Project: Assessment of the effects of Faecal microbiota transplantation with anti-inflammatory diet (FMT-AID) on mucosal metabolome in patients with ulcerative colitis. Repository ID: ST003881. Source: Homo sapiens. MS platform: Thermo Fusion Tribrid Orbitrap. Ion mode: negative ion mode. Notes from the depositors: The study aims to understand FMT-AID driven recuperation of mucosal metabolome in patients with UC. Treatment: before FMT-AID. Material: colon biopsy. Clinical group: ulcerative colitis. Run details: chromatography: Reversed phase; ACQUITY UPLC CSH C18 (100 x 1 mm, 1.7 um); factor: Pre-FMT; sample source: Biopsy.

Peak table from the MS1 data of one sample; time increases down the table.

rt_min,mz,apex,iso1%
4.86,221.093,8.3e4,-
4.86,178.880,2.8e4,-
4.86,235.109,1.2e4,-
4.86,382.077,1.2e4,-
4.86,139.015,1.1e4,-
4.89,595.143,1.1e5,21
4.89,267.074,7.0e4,-
4.89,259.130,5.5e4,-
4.89,176.875,3.7e4,-
4.89,444.247,2.3e4,-
4.89,187.061,1.7e4,-
4.89,142.953,1.4e4,-
4.89,138.056,1.2e4,-
4.91,309.109,1.6e5,-
4.91,531.315,4.5e4,-
4.91,651.300,2.7e4,-
4.91,334.141,2.5e4,-
4.91,429.110,1.8e4,-
4.91,142.996,1.6e4,-
4.91,236.886,1.4e4,-
4.94,345.178,7.0e4,-
4.94,245.114,5.1e4,-
4.94,300.182,4.2e4,-
4.94,207.051,3.2e4,-
4.94,156.067,2.3e4,-
4.94,368.169,2.3e4,-
4.94,445.104,2.0e4,-
4.94,143.071,2.0e4,-
4.94,281.078,1.8e4,-
4.94,618.087,1.3e4,-
4.94,363.048,1.2e4,-
4.97,89.026,3.1e4,-
4.97,374.110,2.0e4,-
4.97,93.008,2.0e4,-
4.97,454.231,1.9e4,-
4.97,219.077,1.6e4,-
4.97,233.947,1.6e4,-
5.00,530.274,7.4e4,22
5.00,384.033,6.2e4,-
5.00,277.120,4.9e4,-
